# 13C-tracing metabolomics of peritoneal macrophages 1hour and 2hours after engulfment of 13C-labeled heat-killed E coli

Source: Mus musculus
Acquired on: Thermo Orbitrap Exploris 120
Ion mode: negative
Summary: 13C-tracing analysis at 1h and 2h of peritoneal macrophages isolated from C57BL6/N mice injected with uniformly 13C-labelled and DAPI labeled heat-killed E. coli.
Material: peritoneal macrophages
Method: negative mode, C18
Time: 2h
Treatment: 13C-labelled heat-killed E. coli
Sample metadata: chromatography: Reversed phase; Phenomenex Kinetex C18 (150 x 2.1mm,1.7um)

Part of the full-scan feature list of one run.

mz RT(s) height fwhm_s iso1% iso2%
201.904 228 5.2e4 3 - -
96.970 228 5.1e5 3 - -
213.880 228 7.6e4 5 - -
262.819 228 5.6e4 8 - -
355.852 229 1.1e5 6 - -
259.816 229 5.3e4 2 - -
143.916 229 1.6e5 5 - -
400.763 229 5.4e4 7 - -
465.883 229 5.2e4 9 - -
132.923 229 1.2e5 3 - -
228.991 229 9.8e4 18 - -
466.883 229 9.5e4 9 - -
191.020 229 9.5e4 8 - -
154.928 229 5.6e4 9 - -
199.851 229 5.3e4 6 - -
96.970 229 5.6e5 2 - -
632.173 229 4.8e5 3 40 -
118.927 229 2.2e5 8 - -
352.856 229 1.8e5 8 - -
674.183 229 1.3e5 3 46 -
199.170 229 1.2e5 4 - -
650.139 229 9.9e4 3 36 37
171.048 229 6.3e4 11 - -
167.837 229 6.1e4 8 - -
76.970 229 5.5e4 9 - -
274.353 229 5.5e4 7 - -
80.917 230 4.6e5 18 - -
94.981 230 4.3e5 12 - -
114.936 230 3.4e5 1 - -
65.015 230 2.5e5 21 - -
150.890 230 2.3e5 6 - -
177.903 230 6.8e4 6 - -
463.883 230 6.4e4 8 - -
152.887 230 6.3e4 6 - -
296.828 230 5.8e4 8 - -
630.177 230 5.3e4 2 - -
338.848 230 5.2e4 3 - -
217.854 230 3.3e5 7 - -
214.859 230 1.6e5 7 - -
316.779 230 8.3e4 5 - -
372.862 230 8.0e4 5 - -
426.022 230 5.5e4 6 - -
78.959 230 1.5e5 9 - -
292.837 230 9.6e4 5 - -
196.895 231 1.4e5 6 - -
338.989 231 7.9e4 8 - -
484.893 231 5.2e4 8 - -
132.923 231 1.3e5 2 - -
218.852 231 8.4e4 8 - -
464.882 231 7.1e4 8 - -
213.186 231 6.5e4 9 - -
460.884 231 5.2e4 9 - -
96.970 231 5.2e5 4 - -
256.902 231 1.3e5 7 - -
176.936 232 1.3e5 8 - -
257.847 232 6.7e4 9 - -
161.100 232 2.8e5 10 9 -
169.834 232 6.3e4 7 - -
176.884 233 9.0e4 11 - -
106.041 234 9.7e4 3 - -
178.859 234 5.2e4 3 - -
120.032 234 3.3e5 1 - -
137.892 234 4.0e5 2 - -
158.893 234 1.8e5 2 - -
92.928 235 3.2e5 2 - -
256.846 235 2.9e5 9 - -
156.895 235 2.7e5 4 - -
174.887 235 2.1e5 2 - -
118.927 235 2.1e5 6 - -
196.869 235 7.4e4 12 - -
114.934 235 3.4e5 5 - -
74.962 236 7.2e4 18 - -
254.828 236 5.6e4 6 - -
96.970 236 3.5e5 2 - -
273.883 236 1.4e5 27 - -
92.928 236 3.4e5 5 - -
120.032 236 3.1e5 2 - -
176.895 236 8.1e4 18 - -
156.895 236 2.9e5 2 - -
339.003 236 1.8e5 12 24 -
207.106 236 6.9e4 7 - -
119.947 237 7.6e4 15 - -
103.040 237 2.2e5 4 8 -
222.937 237 1.0e5 11 - -
192.911 238 2.7e5 18 - -
99.006 238 2.4e5 12 - -
84.991 238 1.3e5 35 - -
118.970 238 9.7e4 8 - -
204.971 238 1.2e5 15 - -
304.940 238 6.3e4 13 - -
196.904 238 5.7e4 13 - -
261.026 238 5.3e4 14 - -
96.970 238 3.0e5 2 - -
100.986 238 6.9e4 9 - -
135.895 238 5.4e5 6 - -
246.981 238 8.8e4 29 - -
181.009 239 7.1e4 17 - -
196.910 239 8.1e4 26 - -
262.929 239 5.4e4 10 - -
286.974 239 5.8e4 16 - -
194.901 239 5.3e4 1 - -
96.970 240 2.5e5 6 - -
114.934 240 2.9e5 5 - -
94.981 240 2.3e5 2 - -
127.001 241 5.6e5 1 - -
103.040 241 2.6e5 60 5 -
118.927 242 1.7e5 14 - -
162.893 242 5.6e5 1 - -
94.981 242 2.0e5 7 - -
220.914 243 8.7e4 29 - -
162.893 243 5.7e5 1 - -
126.965 244 4.8e5 2 - -
114.934 245 2.5e5 2 - -
96.970 245 2.2e5 2 - -
89.024 245 1.3e5 5 - -
101.024 245 1.3e5 15 - -
114.934 246 2.5e5 4 - -
106.041 246 1.6e5 13 - -
114.934 247 2.6e5 2 - -
126.965 247 4.4e5 3 - -
195.906 248 5.4e5 5 - -
117.929 249 5.1e5 4 - -
94.981 249 1.8e5 1 - -
126.965 250 4.6e5 4 - -
121.030 250 6.1e4 2 - -
160.893 250 4.5e5 6 - -
80.917 251 4.0e5 11 - -
78.919 251 4.0e5 15 - -
89.024 251 1.3e5 7 - -
161.894 251 2.6e5 6 - -
94.981 251 1.7e5 5 - -
136.892 251 4.6e5 5 - -
121.030 252 6.5e4 10 - -
160.893 252 4.5e5 1 - -
161.894 252 2.9e5 1 - -
120.032 252 3.2e5 18 - -
114.934 252 2.3e5 3 - -
195.906 253 4.8e5 3 - -
204.971 253 7.1e4 10 - -
160.893 254 4.7e5 2 - -
83.025 254 3.2e5 11 - -
109.041 254 9.2e4 11 - -
80.917 254 4.0e5 3 - -
93.021 254 1.1e5 2 - -
68.014 254 1.3e5 10 - -
141.017 255 5.4e5 2 - -
159.894 255 4.6e5 24 - -
114.934 255 1.9e5 2 - -
126.965 255 4.5e5 3 - -
114.934 255 1.7e5 1 - -
96.970 255 1.5e5 4 - -
164.896 256 2.8e5 2 - -
101.024 256 1.3e5 43 - -
80.917 256 4.1e5 7 - -
94.981 256 1.6e5 3 - -
89.024 256 1.0e5 1 - -
96.960 256 9.1e4 8 - -
195.906 256 4.5e5 4 - -
136.892 256 3.8e5 4 - -
161.894 257 3.0e5 2 - -
112.986 257 4.2e5 7 - -
117.929 257 4.1e5 5 - -
109.041 257 7.5e4 2 - -
141.017 258 5.3e5 3 - -
93.021 258 1.2e5 5 - -
160.893 258 5.1e5 5 - -
114.934 258 1.9e5 5 - -
78.919 258 3.9e5 7 - -
94.981 258 1.5e5 2 - -
159.894 259 4.7e5 7 - -
136.892 259 3.6e5 3 - -
161.894 259 3.0e5 8 - -
68.014 259 1.6e5 5 - -
89.024 259 1.1e5 5 - -
238.870 259 4.2e5 71 - -
161.022 259 8.8e4 7 - -
141.017 260 4.6e5 4 - -
195.906 260 4.1e5 3 - -
127.001 260 4.0e5 1 - -
126.965 261 4.6e5 7 - -
83.025 261 3.5e5 10 - -
109.041 261 9.3e4 6 - -
97.041 261 5.2e4 38 - -
158.893 261 2.8e5 27 - -
127.001 261 3.9e5 1 - -
132.923 261 1.1e5 20 - -
136.892 262 3.3e5 3 - -
160.893 262 5.1e5 3 - -
96.970 262 1.3e5 3 - -
93.021 262 1.1e5 2 - -
195.906 263 3.9e5 1 - -
127.001 263 3.9e5 3 - -
78.919 263 3.6e5 2 - -
161.894 263 2.8e5 1 - -
114.934 263 1.7e5 3 - -
68.014 263 1.2e5 1 - -
160.893 263 5.1e5 1 - -
141.017 263 4.7e5 5 - -
80.917 263 3.9e5 1 - -
117.929 263 3.9e5 5 - -
